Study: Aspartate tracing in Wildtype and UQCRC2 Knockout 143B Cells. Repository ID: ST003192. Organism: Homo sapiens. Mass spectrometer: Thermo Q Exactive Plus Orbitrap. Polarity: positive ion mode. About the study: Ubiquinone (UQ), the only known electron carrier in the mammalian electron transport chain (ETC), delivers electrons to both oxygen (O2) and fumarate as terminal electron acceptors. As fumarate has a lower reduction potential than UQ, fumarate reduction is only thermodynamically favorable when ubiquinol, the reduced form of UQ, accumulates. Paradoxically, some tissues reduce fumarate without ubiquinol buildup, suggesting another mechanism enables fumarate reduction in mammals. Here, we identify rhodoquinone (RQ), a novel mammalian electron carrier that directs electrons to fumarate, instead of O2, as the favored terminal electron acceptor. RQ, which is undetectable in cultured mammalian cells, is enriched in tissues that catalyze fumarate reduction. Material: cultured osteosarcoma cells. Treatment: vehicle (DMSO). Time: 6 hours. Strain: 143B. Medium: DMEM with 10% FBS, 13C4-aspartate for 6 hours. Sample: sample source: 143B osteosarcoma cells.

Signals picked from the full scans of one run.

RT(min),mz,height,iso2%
2.01,153.139,9.6e4,-
2.01,208.169,9.3e4,-
2.01,286.165,7.9e4,-
2.01,209.107,6.3e4,-
2.01,122.097,5.3e4,-
2.01,488.394,4.4e4,-
2.04,388.254,2.5e5,-
2.04,815.694,2.4e5,-
2.04,120.081,2.2e5,-
2.04,198.185,1.1e5,-
2.04,274.274,9.5e4,-
2.04,289.248,9.5e4,-
2.04,180.175,7.8e4,-
2.04,150.128,6.4e4,-
2.06,343.295,1.8e5,-
2.06,193.143,7.0e4,-
2.06,240.232,6.9e4,-
2.08,164.074,1.4e5,-
2.08,327.201,1.1e5,-
2.08,282.279,1.0e5,-
2.08,231.149,8.3e4,-
2.08,118.123,7.9e4,-
2.08,256.169,6.9e4,-
2.13,300.201,2.2e5,-
2.13,202.086,2.1e5,-
2.13,212.164,1.1e5,-
2.13,246.242,9.0e4,-
2.16,219.113,1.3e5,-
2.16,221.169,1.2e5,-
2.16,287.114,9.4e4,-
2.16,370.355,4.3e4,-
2.18,460.217,1.6e5,-
2.18,172.133,1.0e5,-
2.18,231.078,5.3e4,-
2.18,274.165,5.2e4,-
2.21,186.112,1.9e5,-
2.21,196.097,1.6e5,-
2.21,176.074,1.5e5,-
2.21,256.175,1.2e5,-
2.21,140.107,1.1e5,-
2.21,198.149,7.4e4,-
2.21,192.159,7.0e4,-
2.21,216.123,5.7e4,-
2.21,358.233,5.5e4,-
2.21,218.211,4.8e4,-
2.23,103.956,2.4e5,-
2.23,202.107,1.7e5,-
2.23,174.149,1.6e5,-
2.23,136.076,7.6e4,-
2.23,137.060,6.7e4,-
2.23,182.118,5.6e4,-
2.23,200.128,5.1e4,-
2.23,227.128,4.7e4,-
2.25,272.185,1.4e5,-
2.25,228.123,9.6e4,-
2.25,212.105,8.1e4,-
2.25,176.143,5.6e4,-
2.25,92.071,4.3e4,-
2.25,284.961,4.0e4,-
2.28,267.145,1.2e5,-
2.28,150.091,7.1e4,-
2.28,82.014,4.8e4,-
2.28,212.081,4.3e4,-
2.30,212.087,1.5e5,-
2.30,212.084,1.3e5,-
2.30,171.143,6.9e4,-
2.30,268.139,4.3e4,-
2.33,215.978,1.2e5,-
2.33,209.066,9.4e4,-
2.33,324.216,5.2e4,-
2.33,215.094,5.1e4,-
2.33,230.139,4.5e4,-
2.33,151.112,4.1e4,-
2.33,235.205,3.9e4,-
2.35,227.175,8.1e4,-
2.35,184.133,4.1e4,-
2.35,198.112,3.6e4,-
2.35,286.958,3.5e4,-
2.38,183.075,5.8e4,-
2.38,98.072,3.4e4,-
2.40,212.105,7.9e4,-
2.40,476.306,4.1e4,-
2.40,274.216,3.6e4,-
2.42,160.076,1.1e5,-
2.42,172.097,1.0e5,-
2.42,134.118,3.9e4,-
2.42,249.185,3.5e4,-
2.42,206.154,3.5e4,-
2.45,258.196,1.6e5,-
2.45,170.165,1.3e5,-
2.45,223.169,4.0e4,-
2.45,137.025,3.9e4,-
2.45,159.157,3.4e4,-
2.45,196.118,3.1e4,-
2.47,95.049,3.5e4,-
2.50,138.091,1.3e5,-
2.55,332.331,9.7e4,-
2.55,167.154,5.7e4,-
2.55,137.071,5.1e4,-
2.55,470.420,4.4e4,-
2.55,214.159,4.2e4,-
2.55,191.085,4.1e4,-
2.55,222.116,3.9e4,-
2.55,157.988,3.7e4,-
2.55,708.510,3.3e4,-
2.57,242.284,9.9e4,-
2.57,134.060,3.9e4,-
2.57,251.070,3.8e4,-
2.57,267.195,3.6e4,-
2.57,222.149,3.5e4,-
2.59,103.956,1.8e5,-
2.59,105.954,1.2e5,-
2.59,212.106,9.4e4,-
2.59,209.107,6.7e4,-
2.59,171.156,6.7e4,-
2.59,147.092,6.5e4,-
2.59,187.107,5.1e4,-
2.59,165.102,4.2e4,-
2.59,93.070,3.5e4,-
2.59,850.783,3.3e4,-
2.62,88.079,7.5e4,-
2.62,194.154,6.3e4,-
2.62,139.086,4.2e4,-
2.62,521.327,4.2e4,-
2.62,352.305,4.2e4,-
2.62,217.106,3.8e4,-
2.62,84.045,3.7e4,-
2.64,543.339,4.6e4,-
2.64,206.154,4.3e4,-
2.64,565.353,3.6e4,-
2.67,168.123,6.8e4,-
2.67,122.097,4.2e4,-
2.67,214.180,3.5e4,-
2.69,183.095,5.0e4,-
2.69,202.122,4.4e4,-
2.69,143.081,3.7e4,-
2.69,106.086,3.6e4,-
2.69,223.096,3.2e4,-
2.72,206.138,2.0e5,-
2.72,162.058,7.7e4,-
2.72,230.173,6.5e4,-
2.72,150.112,4.6e4,-
2.72,75.094,4.2e4,-
2.72,76.076,4.0e4,-
2.72,452.279,3.8e4,-
2.72,117.091,3.7e4,-
2.72,214.253,3.3e4,-
2.74,194.081,7.6e4,-
2.74,509.184,5.0e4,-
2.74,209.153,4.6e4,-
2.76,136.062,1.8e5,-
2.76,283.122,8.3e4,-
2.76,128.143,5.8e4,-
2.76,108.081,5.6e4,-
2.76,115.123,5.0e4,-
2.76,327.201,4.6e4,-
2.76,164.136,3.2e4,-
2.79,168.102,5.1e4,-
2.79,261.130,4.8e4,-
2.79,181.059,4.7e4,-
2.79,270.315,4.2e4,-
2.79,304.190,3.9e4,-
2.79,115.054,3.7e4,-
2.81,264.084,3.6e4,-
2.81,235.205,3.3e4,-
2.84,543.339,4.3e4,-
2.84,249.184,3.9e4,-
2.84,117.960,3.2e4,-
2.86,207.017,5.3e4,-
2.86,144.102,5.0e4,-
2.86,105.111,5.0e4,-
2.86,257.149,4.4e4,-
2.86,186.149,4.1e4,-
2.86,173.155,3.6e4,-
2.89,78.998,1.4e5,-
2.89,116.053,8.8e4,-
2.89,233.194,7.1e4,-
2.89,90.018,5.8e4,-
2.89,142.097,5.2e4,-
2.89,147.055,4.1e4,-
2.89,114.066,3.5e4,-
2.91,355.011,1.3e5,-
2.91,113.071,7.8e4,-
2.91,357.006,6.3e4,-
2.91,109.076,6.0e4,-
2.91,98.060,4.0e4,-
2.91,761.219,3.7e4,-
2.91,174.149,3.3e4,-
2.93,81.026,1.9e5,-
2.93,251.070,4.9e4,-
2.93,396.331,4.8e4,-
2.93,151.086,4.3e4,-
2.93,848.513,4.0e4,-
2.96,296.043,1.9e5,-
2.96,218.175,1.4e5,-
2.96,118.069,9.6e4,-
2.96,105.045,7.4e4,-
2.96,464.030,5.1e4,-
2.96,121.101,4.8e4,-
2.96,227.175,3.7e4,-
2.96,656.399,3.4e4,-
2.98,221.017,2.1e5,-
2.98,298.041,1.1e5,-
2.98,223.015,8.8e4,-
2.98,206.190,5.1e4,-
2.98,177.127,3.4e4,-
2.98,672.409,3.1e4,-
3.01,686.200,6.7e4,-
3.01,304.300,6.6e4,-
3.01,212.118,6.0e4,-
3.01,186.221,5.8e4,-
3.01,352.305,5.1e4,-
3.01,458.383,5.0e4,-
3.01,663.452,4.6e4,-
3.01,210.112,3.7e4,-
3.01,192.159,3.4e4,-
3.03,157.035,1.1e5,-
3.03,141.102,4.7e4,-
3.03,198.149,3.8e4,-
3.05,120.048,1.6e5,-
3.05,270.315,4.6e4,-
3.05,148.076,4.3e4,-
3.05,212.164,4.3e4,-
3.05,271.226,3.5e4,-
3.08,213.138,2.2e5,-
3.08,82.021,1.5e5,-
3.08,174.055,1.2e5,-
3.08,227.154,6.3e4,-
3.08,99.056,6.1e4,-
3.08,420.331,5.9e4,-
3.08,284.294,5.3e4,-
3.08,124.112,5.2e4,-
3.08,256.175,5.2e4,-
3.08,125.096,5.2e4,-
3.08,98.097,5.0e4,-
3.08,268.139,5.0e4,-
3.08,261.131,5.0e4,-
3.08,198.106,4.6e4,-
3.08,150.058,4.2e4,-
3.08,134.060,4.2e4,-
3.08,162.091,4.2e4,-
3.08,231.149,4.1e4,-
3.08,155.043,4.0e4,-
3.08,96.064,3.3e4,-
3.08,101.071,3.1e4,-
3.10,192.069,9.2e4,-
3.10,291.253,7.8e4,-
3.10,237.196,7.5e4,-
3.10,156.050,6.4e4,-
3.10,160.028,5.1e4,-
3.10,76.076,4.1e4,-
3.13,144.065,1.3e5,-
3.13,251.185,5.1e4,-
3.13,304.175,4.2e4,-
3.13,84.045,3.3e4,-
3.15,148.097,6.7e4,-
3.15,166.097,4.3e4,-
3.17,89.073,4.9e4,-
3.20,245.165,7.6e4,-
3.20,804.487,4.4e4,-
3.20,198.112,4.3e4,-
3.20,97.040,3.8e4,-
3.20,185.082,3.5e4,-
3.22,263.096,1.1e5,-
3.22,170.117,1.1e5,-
3.22,456.125,8.3e4,-
3.22,170.092,7.2e4,-
3.22,161.111,6.2e4,-
3.22,760.461,3.9e4,-
3.22,369.351,3.3e4,-
3.22,92.071,3.2e4,-
3.25,137.096,4.7e4,-
3.27,444.404,6.7e4,-
3.27,87.100,6.5e4,-
3.27,204.138,5.7e4,-
3.27,130.050,4.3e4,-
3.27,167.154,3.6e4,-
3.27,164.136,3.4e4,-
3.27,264.195,3.3e4,-
3.27,298.186,3.1e4,-
3.30,109.065,6.1e4,-
3.30,686.200,5.2e4,-
3.30,75.094,4.0e4,-
3.30,173.165,3.3e4,-
3.30,371.100,3.3e4,-
3.30,216.123,3.0e4,-
3.32,212.084,1.0e5,-
3.32,171.143,6.7e4,-
3.32,282.279,5.7e4,-
3.32,99.092,4.5e4,-
3.32,199.096,3.9e4,-
3.32,264.084,3.7e4,-
3.32,314.341,3.5e4,-
3.32,102.055,3.4e4,-
3.32,140.070,3.2e4,-
3.32,122.097,3.1e4,-
3.32,98.060,3.0e4,-
3.34,103.956,1.5e5,-
3.34,212.106,8.5e4,-
3.34,192.138,8.5e4,-
3.34,202.122,4.5e4,-
3.34,212.164,4.4e4,-
3.34,520.332,4.1e4,-
3.34,230.174,4.0e4,-
3.34,759.570,3.9e4,-
3.34,219.174,3.9e4,-
3.37,355.062,7.5e4,-
3.37,147.076,6.5e4,-
3.37,207.017,4.3e4,-
3.37,223.169,3.6e4,-
3.39,193.095,4.0e4,-
3.39,206.154,3.9e4,-
3.39,114.066,3.3e4,-
3.39,163.123,3.2e4,-
3.42,263.081,1.7e5,-
3.42,244.154,4.8e4,-
3.42,121.101,4.3e4,-
3.42,76.076,4.2e4,-
3.42,115.054,4.0e4,-
3.42,104.037,3.4e4,-
3.44,188.092,2.6e5,-
3.44,181.059,5.3e4,-
3.44,129.070,4.2e4,-
3.44,117.960,3.9e4,-
3.47,186.185,8.9e4,-
3.47,159.157,5.2e4,-
3.47,217.106,4.8e4,-
3.47,708.510,4.5e4,-
3.49,297.242,1.0e5,-
3.49,892.538,3.8e4,-
3.49,143.081,3.8e4,-
3.51,171.157,6.8e4,-
3.51,165.091,4.3e4,-
3.51,565.352,4.2e4,-
3.51,93.070,3.8e4,-
3.51,214.159,3.7e4,-
3.51,115.076,3.1e4,-
3.56,184.133,3.8e4,-
3.56,832.238,3.0e4,-
3.59,87.056,1.1e5,-
3.59,134.071,4.9e4,-
3.59,210.112,3.8e4,-
3.61,200.143,7.0e4,-
3.61,274.216,4.2e4,-
3.61,89.073,3.9e4,-
3.63,134.081,7.3e4,-
3.63,248.185,6.7e4,-
3.63,74.099,5.7e4,-
3.63,760.461,4.3e4,-
3.63,126.066,3.7e4,-
3.63,233.915,2.8e4,-
3.66,256.263,8.2e4,-
3.66,170.072,5.3e4,-
3.66,115.112,5.2e4,-
3.66,148.133,4.8e4,-
3.66,284.961,4.3e4,-
3.66,396.331,4.3e4,-
3.66,499.313,3.6e4,-
3.66,235.117,3.3e4,-
3.66,198.149,3.0e4,-
3.68,161.096,1.1e5,-
3.68,251.185,5.2e4,-
3.68,206.117,4.2e4,-
3.68,235.205,3.9e4,-
3.68,162.091,2.6e4,-
3.71,352.182,8.7e4,-
3.71,327.201,6.2e4,-
3.71,230.248,5.8e4,-
3.71,87.100,4.5e4,-
3.71,115.123,4.2e4,-
3.71,444.404,4.2e4,-
3.71,227.128,4.1e4,-
3.71,122.097,3.9e4,-
3.71,274.055,3.9e4,-
3.71,305.157,3.9e4,-
3.71,177.091,3.9e4,-
3.71,261.131,3.8e4,-
3.71,848.512,3.7e4,-
3.71,316.284,3.6e4,-
3.71,173.081,3.4e4,-
3.71,517.428,3.4e4,-
3.71,242.175,3.3e4,-
3.73,196.077,1.0e5,-
3.73,170.089,9.3e4,-
3.73,184.189,6.3e4,-
3.73,733.555,3.2e4,-
3.76,124.076,2.7e5,-
3.76,133.076,2.7e5,-
3.76,153.139,1.2e5,-
3.76,147.092,5.9e4,-
3.76,106.065,5.5e4,-
3.76,167.154,5.0e4,-
3.76,231.149,4.8e4,-
3.76,131.064,2.9e4,-
3.78,121.040,1.8e5,-
3.78,148.076,4.3e4,-
3.78,440.358,3.7e4,-
3.80,103.956,1.9e5,-
3.80,393.297,5.3e4,-
3.80,761.218,4.4e4,-
